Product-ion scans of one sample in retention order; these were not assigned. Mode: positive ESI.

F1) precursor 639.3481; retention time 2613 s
583.338 / 85
433.178 / 999
432.164 / 983
431.175 / 376
387.291 / 57
377.108 / 332
376.115 / 384
375.107 / 259
369.227 / 88
368.186 / 124
367.177 / 64
355.253 / 133
354.151 / 145
353.192 / 134
339.314 / 61
299.103 / 68
298.157 / 95
297.165 / 75

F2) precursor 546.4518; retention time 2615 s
529.379 / 999
528.658 / 545
519.567 / 106
511.331 / 121
503.192 / 129
444.221 / 75
428.342 / 123
425.668 / 115
412.218 / 69
409.155 / 67
405.314 / 59
346.175 / 210
345.229 / 267
337.293 / 98
322.358 / 78
286.326 / 88
248.090 / 77
232.120 / 61

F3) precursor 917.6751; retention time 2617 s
893.859 / 59
858.476 / 56
787.639 / 50
736.636 / 52
669.984 / 50
669.690 / 53
668.068 / 50
629.633 / 53
521.123 / 57
462.483 / 50
451.212 / 59
424.716 / 56
419.942 / 49
403.142 / 57
365.414 / 52
286.990 / 999
283.021 / 93
184.072 / 73

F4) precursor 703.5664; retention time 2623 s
685.552 / 98
657.380 / 51
645.501 / 40
642.790 / 31
571.401 / 37
545.273 / 34
519.389 / 45
510.384 / 31
472.704 / 38
186.059 / 51
184.991 / 213
183.951 / 999

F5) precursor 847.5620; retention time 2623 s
648.504 / 132
647.499 / 31
509.263 / 98
459.248 / 161
411.286 / 87
389.305 / 183
339.289 / 240
265.272 / 54
264.268 / 37
223.017 / 81
222.013 / 999
184.073 / 140
124.037 / 39
120.966 / 291

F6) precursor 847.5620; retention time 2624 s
829.577 / 243
805.391 / 67
787.557 / 140
773.565 / 79
749.602 / 159
746.630 / 597
662.648 / 66
649.121 / 80
648.432 / 532
629.434 / 72
587.653 / 85
533.494 / 81
523.655 / 95
509.272 / 999
459.309 / 726
339.341 / 63
265.127 / 131
221.994 / 606

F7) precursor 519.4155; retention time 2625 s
510.369 / 155
509.129 / 275
504.173 / 999
502.668 / 259
501.587 / 664
497.084 / 203
477.462 / 147
475.256 / 114
429.175 / 121
413.016 / 200
412.308 / 365
392.707 / 160
381.124 / 228
340.087 / 168
281.199 / 136
263.245 / 367
215.171 / 136
125.108 / 112

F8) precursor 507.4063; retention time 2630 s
499.392 / 354
491.121 / 102
490.486 / 542
489.384 / 999
477.379 / 199
464.262 / 238
461.298 / 388
443.049 / 140
441.295 / 295
395.789 / 68
366.144 / 105
335.268 / 133
283.064 / 240
265.334 / 80
253.270 / 134

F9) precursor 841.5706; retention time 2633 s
841.562 / 498
824.681 / 267
823.467 / 590
822.460 / 77
809.881 / 96
782.342 / 144
767.446 / 999
766.549 / 97
724.839 / 66
723.585 / 65
722.350 / 132
656.567 / 201
503.287 / 132
502.242 / 81
501.394 / 113
484.976 / 180
463.177 / 70
297.096 / 62

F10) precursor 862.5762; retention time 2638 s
844.688 / 999
844.003 / 138
825.590 / 62
802.900 / 140
775.549 / 83
761.566 / 397
730.546 / 90
700.724 / 56
663.536 / 184
606.184 / 48
591.284 / 77
558.212 / 196
538.641 / 121
520.495 / 218
506.287 / 231
505.173 / 222
339.351 / 79
237.918 / 91

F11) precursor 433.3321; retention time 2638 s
322.916 / 48
320.919 / 68
212.947 / 33
210.950 / 334
208.953 / 237
98.984 / 999

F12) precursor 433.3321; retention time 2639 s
417.166 / 53
415.415 / 132
397.806 / 34
397.029 / 37
375.064 / 40
324.105 / 61
322.906 / 638
321.862 / 90
320.897 / 999
318.963 / 178
307.182 / 33
289.170 / 110
275.176 / 83
210.982 / 90
209.084 / 44
203.098 / 30
167.014 / 34
85.097 / 85

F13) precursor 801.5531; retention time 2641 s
783.732 / 607
774.549 / 102
746.065 / 127
743.537 / 132
742.614 / 999
725.560 / 111
720.087 / 109
703.614 / 224
617.448 / 98
537.312 / 150
533.401 / 172
503.528 / 155
463.541 / 198
462.276 / 367
461.420 / 335
460.378 / 134
219.112 / 297
183.993 / 477

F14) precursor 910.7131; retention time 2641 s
650.510 / 53
650.461 / 47
628.537 / 147
621.945 / 36
284.022 / 176
283.018 / 999
184.073 / 112

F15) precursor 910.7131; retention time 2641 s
883.620 / 58
668.489 / 48
651.650 / 82
650.511 / 999
649.707 / 198
628.517 / 218
627.615 / 53
284.007 / 48
282.911 / 405

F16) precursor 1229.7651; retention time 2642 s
1211.925 / 999
1197.816 / 140
1176.196 / 161
1109.640 / 159
1025.964 / 150
1007.724 / 97
996.626 / 84
971.613 / 436
901.362 / 267
864.695 / 275
844.707 / 233
802.919 / 147
767.577 / 37
712.065 / 160
640.058 / 404
626.949 / 160
541.242 / 176
358.153 / 161

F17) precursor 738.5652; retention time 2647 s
680.510 / 61
603.550 / 999
529.547 / 90
475.338 / 260
457.257 / 135
419.224 / 221
401.182 / 274
323.305 / 44
321.248 / 178
303.195 / 365
285.187 / 116
265.207 / 521
247.139 / 177
210.937 / 150
191.111 / 61
184.953 / 48
183.966 / 313
155.000 / 98

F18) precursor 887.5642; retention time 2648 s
812.043 / 143
787.018 / 145
761.099 / 148
688.438 / 414
524.089 / 178
311.136 / 130
282.916 / 151
184.073 / 999
150.878 / 138
135.032 / 147
114.977 / 143

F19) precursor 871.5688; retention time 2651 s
783.577 / 35
708.921 / 35
629.490 / 42
620.909 / 32
611.540 / 240
589.518 / 157
550.839 / 33
367.319 / 42
304.030 / 35
283.019 / 999
238.934 / 48
184.073 / 236
174.150 / 32
150.854 / 37
95.086 / 55

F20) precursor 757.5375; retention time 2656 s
383.295 / 31
359.028 / 44
339.289 / 558
299.062 / 75
281.051 / 50
265.255 / 65
186.078 / 88
185.077 / 80
184.073 / 999
155.010 / 281
149.045 / 54
135.116 / 50
121.101 / 39
109.101 / 47
97.100 / 39

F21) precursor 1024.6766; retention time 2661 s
1007.933 / 33
1006.672 / 999
965.731 / 40
904.567 / 45
875.449 / 32
862.755 / 171
844.668 / 59
806.036 / 31
538.589 / 143
537.964 / 30
520.476 / 342
518.519 / 30
463.276 / 37
264.214 / 58

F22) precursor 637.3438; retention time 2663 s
581.263 / 51
431.149 / 999
417.098 / 41
385.232 / 57
375.076 / 405
367.174 / 105
353.184 / 44
311.183 / 49

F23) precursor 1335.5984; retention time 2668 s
1320.812 / 54
1250.773 / 999
970.691 / 77
699.328 / 278

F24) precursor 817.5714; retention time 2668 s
605.484 / 46
552.404 / 43
466.517 / 49
457.519 / 41
446.906 / 63
324.128 / 37
287.134 / 41
256.286 / 39
219.175 / 103
185.077 / 154
184.073 / 999
181.906 / 47

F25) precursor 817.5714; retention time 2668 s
817.576 / 999
799.592 / 210
786.203 / 51
785.153 / 81
758.509 / 268
757.325 / 47
748.811 / 56
743.583 / 51
741.608 / 88
699.678 / 45
632.620 / 84
629.577 / 48
623.259 / 50
617.695 / 41
535.604 / 131
461.360 / 43
450.476 / 117
449.202 / 58

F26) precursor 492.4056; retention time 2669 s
475.536 / 48
474.424 / 999
462.446 / 133
436.187 / 87
398.997 / 31
313.096 / 63
282.165 / 170
280.316 / 101
265.222 / 32
264.325 / 555
236.226 / 450
228.231 / 189
204.243 / 36
149.070 / 33
117.155 / 112

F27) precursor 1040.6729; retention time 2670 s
1023.880 / 354
1022.645 / 358
1010.544 / 382
1004.909 / 216
998.225 / 999
991.184 / 111
953.565 / 165
947.679 / 120
882.395 / 280
856.554 / 99
721.730 / 210
718.146 / 391
689.144 / 463
684.323 / 276
592.481 / 124
538.569 / 229
209.925 / 95

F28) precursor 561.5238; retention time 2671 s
544.328 / 999
506.078 / 698
486.578 / 304
433.514 / 615
425.371 / 246
371.356 / 220
361.389 / 350
321.282 / 785
305.709 / 439
303.250 / 355
279.690 / 296
245.243 / 368
217.172 / 234
169.081 / 224
155.189 / 567
139.098 / 336
135.097 / 438
125.112 / 256

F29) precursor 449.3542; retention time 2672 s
449.361 / 202
285.720 / 62
268.910 / 66
222.985 / 62
171.064 / 75
151.028 / 290
150.026 / 744
149.023 / 999
139.961 / 63
106.880 / 77

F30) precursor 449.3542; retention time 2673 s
431.393 / 171
391.654 / 31
309.169 / 149
308.058 / 103
291.162 / 999
290.147 / 964
289.070 / 326
150.062 / 63
149.043 / 38
143.156 / 79
142.148 / 300
141.146 / 533
100.063 / 36
85.090 / 112

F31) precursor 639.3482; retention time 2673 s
639.348 / 999
433.181 / 176
432.178 / 173
431.175 / 63
386.217 / 16
377.118 / 24
376.115 / 27
375.112 / 16
369.210 / 55
368.207 / 66
367.203 / 33
339.199 / 17
338.196 / 24
313.146 / 31
312.144 / 41
311.141 / 29
282.133 / 21
281.130 / 16

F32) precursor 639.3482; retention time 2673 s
583.347 / 80
433.169 / 999
432.205 / 977
431.177 / 326
419.136 / 61
418.200 / 57
387.251 / 34
386.278 / 37
377.110 / 303
376.091 / 373
375.154 / 241
369.193 / 118
368.212 / 141
367.132 / 42
354.296 / 32
353.314 / 102
338.240 / 54
312.167 / 49

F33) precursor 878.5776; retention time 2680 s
861.357 / 268
859.922 / 173
820.616 / 145
819.716 / 999
818.685 / 216
791.497 / 299
768.635 / 178
716.530 / 246
695.701 / 220
679.634 / 193
673.138 / 161
672.059 / 234
630.599 / 132
594.552 / 127
576.773 / 136
554.576 / 397
411.371 / 181
184.081 / 301

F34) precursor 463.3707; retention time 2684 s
446.283 / 266
445.378 / 999
351.250 / 584
333.268 / 158
323.306 / 406
322.259 / 311
309.287 / 593
308.221 / 531
305.167 / 629
304.241 / 301
295.134 / 199
291.231 / 307
290.299 / 781
289.330 / 289
155.200 / 308
142.131 / 339
141.143 / 392
86.099 / 165

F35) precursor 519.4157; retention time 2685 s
510.687 / 437
503.404 / 284
502.442 / 933
501.545 / 976
489.475 / 392
462.727 / 418
461.385 / 420
417.118 / 435
415.302 / 315
409.284 / 401
311.340 / 303
281.093 / 489
270.128 / 321
265.075 / 315
264.170 / 373
230.094 / 620
207.081 / 999
197.188 / 373

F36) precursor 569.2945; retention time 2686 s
513.232 / 100
457.169 / 999
401.106 / 247

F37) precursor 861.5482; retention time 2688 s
804.303 / 146
763.526 / 307
714.137 / 139
699.362 / 181
651.563 / 125
644.286 / 228
601.555 / 524
580.776 / 176
579.724 / 125
549.359 / 280
537.728 / 176
529.257 / 209
519.598 / 304
362.369 / 136
285.013 / 608
284.052 / 241
283.012 / 999
183.976 / 179

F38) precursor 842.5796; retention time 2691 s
839.206 / 317
833.522 / 450
825.485 / 355
824.683 / 536
810.492 / 167
804.644 / 158
786.415 / 373
727.347 / 132
723.507 / 365
659.543 / 999
608.427 / 548
600.637 / 202
560.371 / 179
543.298 / 191
502.718 / 317
500.361 / 303
476.130 / 127
416.337 / 135

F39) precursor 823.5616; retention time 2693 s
709.637 / 36
624.507 / 43
602.526 / 49
459.250 / 47
387.170 / 85
386.167 / 78
365.305 / 121
339.289 / 219
223.018 / 92
222.085 / 35
222.013 / 999
219.173 / 66
185.077 / 54
184.205 / 37
184.073 / 360
124.037 / 116
120.966 / 645
95.085 / 75

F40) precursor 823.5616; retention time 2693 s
815.096 / 96
805.578 / 290
767.588 / 344
765.257 / 123
764.476 / 79
725.663 / 128
722.541 / 654
640.715 / 123
605.394 / 808
604.442 / 171
485.303 / 999
461.462 / 139
459.342 / 822
387.248 / 149
386.182 / 235
339.174 / 89
223.012 / 126
221.993 / 703

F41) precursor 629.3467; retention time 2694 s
583.371 / 439
526.580 / 571
508.781 / 462
491.238 / 365
344.834 / 421
318.094 / 405
269.966 / 431
269.239 / 569
247.768 / 389
236.830 / 413
172.965 / 436
127.086 / 380
123.118 / 473
109.101 / 643
95.086 / 999
93.070 / 699

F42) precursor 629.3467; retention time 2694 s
612.543 / 674
606.632 / 353
373.373 / 372
372.454 / 679
346.383 / 719
345.327 / 416
342.315 / 282
340.326 / 999
339.307 / 505
314.266 / 985
299.278 / 818
259.239 / 331
239.191 / 278
218.210 / 396
217.188 / 314
213.254 / 301
201.221 / 317
161.089 / 294

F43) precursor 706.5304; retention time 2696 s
186.078 / 111
185.077 / 245
184.073 / 999

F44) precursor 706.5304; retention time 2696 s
186.030 / 103
184.985 / 311
183.980 / 999

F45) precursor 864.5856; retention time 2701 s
855.961 / 443
847.572 / 241
846.642 / 999
828.373 / 205
821.561 / 199
805.689 / 435
804.604 / 218
788.337 / 309
763.585 / 587
702.209 / 385
694.299 / 268
665.542 / 361
661.687 / 229
607.698 / 465
580.548 / 314
544.432 / 199
521.590 / 289
258.259 / 197

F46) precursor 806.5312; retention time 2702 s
791.710 / 44
789.449 / 56
788.540 / 250
762.443 / 55
747.576 / 209
745.942 / 49
708.675 / 74
705.522 / 87
687.467 / 52
625.471 / 154
623.516 / 39
607.590 / 417
589.161 / 40
588.399 / 999
574.361 / 40
533.585 / 42
370.092 / 469
183.974 / 72

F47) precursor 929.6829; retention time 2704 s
911.625 / 296
908.339 / 45
898.434 / 71
886.786 / 34
871.675 / 37
869.504 / 74
844.424 / 79
784.881 / 36
768.522 / 33
767.430 / 87
727.464 / 45
678.191 / 42
669.752 / 33
665.613 / 39
511.557 / 62
483.348 / 995
469.363 / 999
448.531 / 37

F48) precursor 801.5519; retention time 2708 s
788.209 / 152
784.590 / 449
783.664 / 999
774.783 / 160
771.549 / 183
742.552 / 301
741.768 / 570
739.678 / 339
727.901 / 338
711.489 / 159
673.833 / 205
660.536 / 473
618.651 / 311
617.561 / 229
564.197 / 164
461.384 / 163
219.128 / 737
183.999 / 759

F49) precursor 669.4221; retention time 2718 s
653.266 / 174
652.404 / 520
651.448 / 130
649.867 / 89
649.193 / 110
639.906 / 330
625.367 / 194
613.282 / 999
611.898 / 233
610.390 / 208
609.317 / 119
571.701 / 164
558.135 / 159
557.427 / 115
536.443 / 97
439.430 / 91
390.274 / 108
373.197 / 147

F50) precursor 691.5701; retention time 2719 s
186.078 / 121
185.077 / 284
184.073 / 999

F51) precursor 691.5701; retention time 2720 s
673.646 / 158
186.092 / 114
185.012 / 377
184.001 / 999

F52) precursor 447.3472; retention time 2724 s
307.097 / 157
289.062 / 999
148.955 / 101
141.032 / 427
99.048 / 62

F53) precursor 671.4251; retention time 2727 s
654.458 / 177
653.498 / 417
639.462 / 90
627.399 / 119
613.520 / 557
612.456 / 999
611.670 / 388
595.855 / 106
577.462 / 91
573.454 / 97
567.572 / 80
523.963 / 190
484.361 / 86
369.342 / 83
307.136 / 102
281.088 / 118
250.147 / 103
183.981 / 538

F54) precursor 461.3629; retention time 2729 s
321.175 / 221
307.109 / 330
303.052 / 797
289.060 / 999
155.020 / 403
149.038 / 48
141.026 / 552
113.127 / 43
99.128 / 207
85.069 / 119

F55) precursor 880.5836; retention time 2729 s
863.782 / 95
862.994 / 192
862.341 / 480
836.858 / 143
822.627 / 103
821.776 / 464
793.531 / 209
761.644 / 60
718.413 / 100
695.651 / 96
652.459 / 62
639.516 / 82
637.763 / 119
625.462 / 324
599.154 / 109
556.574 / 695
286.907 / 999
184.169 / 86

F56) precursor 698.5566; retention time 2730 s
650.697 / 44
626.703 / 41
611.363 / 96
608.044 / 38
555.301 / 405
499.238 / 466
499.169 / 43
496.147 / 49
492.666 / 44
280.264 / 190
264.268 / 135
262.253 / 999
191.143 / 76
184.073 / 512
106.887 / 45

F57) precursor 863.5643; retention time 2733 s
845.659 / 999
805.586 / 307
803.528 / 528
789.706 / 205
705.651 / 211
701.366 / 228
700.552 / 369
603.721 / 320
581.402 / 382
579.641 / 248
525.232 / 426
523.073 / 313
521.360 / 231
427.421 / 236
401.073 / 290
285.112 / 674
283.977 / 482
283.002 / 261

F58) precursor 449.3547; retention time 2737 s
399.932 / 62
259.800 / 64
211.836 / 77
151.029 / 143
150.026 / 616
149.023 / 999
147.117 / 80
99.027 / 106

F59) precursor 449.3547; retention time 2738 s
446.245 / 122
422.259 / 69
407.267 / 70
318.335 / 121
308.198 / 118
298.348 / 91
291.249 / 999
290.269 / 478
289.183 / 470
282.340 / 82
255.091 / 99
239.235 / 137
150.992 / 70
150.112 / 185
149.005 / 248
142.187 / 292
135.059 / 87
85.063 / 125

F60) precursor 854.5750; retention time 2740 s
854.567 / 172
837.394 / 311
836.334 / 80
796.494 / 69
791.498 / 111
767.655 / 117
753.564 / 999
739.974 / 71
737.189 / 60
691.347 / 74
655.654 / 151
644.578 / 74
633.624 / 205
626.319 / 85
476.360 / 110
463.456 / 97
222.036 / 667
184.111 / 239

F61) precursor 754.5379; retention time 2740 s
735.714 / 42
722.699 / 55
696.480 / 37
695.517 / 234
694.506 / 666
683.789 / 40
666.625 / 71
615.645 / 75
613.716 / 44
570.581 / 109
564.690 / 113
556.491 / 34
537.567 / 39
516.463 / 51
376.263 / 54
309.305 / 109
185.040 / 37
183.992 / 999

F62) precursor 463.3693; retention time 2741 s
445.379 / 470
351.154 / 988
333.144 / 197
323.248 / 193
309.173 / 222
308.234 / 247
305.205 / 739
304.122 / 641
302.948 / 283
295.147 / 226
291.196 / 828
290.225 / 999
289.165 / 413
277.116 / 206
156.176 / 328
155.180 / 398
142.167 / 338
141.104 / 571

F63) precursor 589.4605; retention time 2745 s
572.233 / 72
571.484 / 401
570.362 / 168
531.385 / 67
526.399 / 56
515.514 / 131
462.390 / 60
369.151 / 55
339.360 / 260
327.360 / 335
325.155 / 59
321.366 / 141
313.280 / 999
307.251 / 226
265.265 / 378
263.304 / 56
251.200 / 482
247.245 / 226

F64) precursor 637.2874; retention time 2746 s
637.283 / 999
619.448 / 27
593.563 / 47
582.358 / 184
581.366 / 391
526.235 / 51
525.322 / 39
470.093 / 37
450.148 / 541
449.219 / 566
432.266 / 80
431.259 / 64
393.139 / 67
370.174 / 76
369.249 / 86
317.190 / 37
313.201 / 44
311.122 / 45

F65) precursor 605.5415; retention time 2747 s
605.537 / 999
549.562 / 14
531.563 / 69
530.507 / 41
513.522 / 20
339.222 / 11
323.339 / 48
322.275 / 62
321.336 / 39
267.208 / 133
266.210 / 196
265.291 / 211
248.239 / 70
247.227 / 52
165.140 / 15
151.040 / 27
149.114 / 37
135.096 / 24

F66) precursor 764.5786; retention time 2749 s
746.600 / 73
706.584 / 53
705.548 / 36
666.471 / 148
623.525 / 257
183.942 / 999

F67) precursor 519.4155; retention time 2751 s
513.801 / 71
511.700 / 153
503.108 / 200
502.277 / 765
501.239 / 999
477.420 / 132
459.292 / 65
445.977 / 220
393.847 / 106
349.396 / 74
313.277 / 166
285.166 / 83
280.969 / 222
256.193 / 87
235.239 / 196
213.169 / 116
207.256 / 62
121.066 / 72

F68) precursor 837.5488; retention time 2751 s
819.642 / 999
809.551 / 374
793.621 / 293
781.636 / 461
778.521 / 328
755.467 / 390
752.618 / 870
722.624 / 296
696.888 / 962
652.915 / 361
651.679 / 612
573.431 / 286
563.444 / 339
554.167 / 353
534.026 / 452
528.263 / 395
527.543 / 214
420.318 / 386

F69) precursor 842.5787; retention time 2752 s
833.374 / 173
825.553 / 726
824.825 / 363
815.515 / 220
812.380 / 357
798.442 / 272
786.116 / 197
783.541 / 589
780.536 / 302
741.495 / 620
713.045 / 431
659.587 / 999
657.564 / 167
592.584 / 288
512.212 / 159
475.170 / 211
395.299 / 209
236.104 / 156

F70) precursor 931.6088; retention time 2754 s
913.658 / 178
896.757 / 66
895.618 / 60
873.605 / 131
871.639 / 63
769.474 / 68
739.479 / 69
689.516 / 105
671.549 / 96
667.607 / 58
649.371 / 85
648.760 / 82
633.539 / 106
485.343 / 90
484.329 / 168
483.511 / 86
470.389 / 140
286.899 / 999

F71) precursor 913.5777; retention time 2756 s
895.540 / 62
751.591 / 35
658.527 / 39
653.587 / 999
652.577 / 116
651.516 / 77
371.408 / 38

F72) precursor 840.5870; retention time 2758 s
823.520 / 999
819.228 / 448
805.440 / 285
794.024 / 217
782.454 / 483
778.304 / 207
763.716 / 314
761.463 / 260
727.550 / 264
700.439 / 266
623.763 / 231
584.611 / 372
558.288 / 429
505.065 / 197
477.193 / 242
361.174 / 207
258.030 / 472
183.990 / 278

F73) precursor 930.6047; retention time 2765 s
913.619 / 280
912.774 / 643
911.757 / 224
872.517 / 656
836.853 / 370
768.420 / 319
688.712 / 281
670.554 / 234
668.621 / 266
667.699 / 279
648.226 / 339
647.200 / 301
485.579 / 189
484.328 / 683
483.461 / 832
470.401 / 999
469.393 / 577
286.975 / 495

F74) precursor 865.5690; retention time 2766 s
847.574 / 999
833.537 / 46
829.566 / 86
822.658 / 66
821.588 / 66
808.432 / 45
806.605 / 74
788.680 / 180
724.757 / 74
679.387 / 48
625.353 / 44
605.706 / 61
604.756 / 73
585.492 / 60
581.005 / 57
539.845 / 44
496.886 / 120
328.026 / 73

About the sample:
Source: Homo sapiens
MS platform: LTQ Orbitrap Velos
Treatment: pandemic H1N1 influenza virus (Cal04)
Extract: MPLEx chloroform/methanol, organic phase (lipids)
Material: cultured lung cells, lipid extract
Method: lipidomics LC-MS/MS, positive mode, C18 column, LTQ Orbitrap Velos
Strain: Calu-3
Time: 12 h
Study: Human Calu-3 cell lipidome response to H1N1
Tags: omics, lipidomics, H7N9
Repository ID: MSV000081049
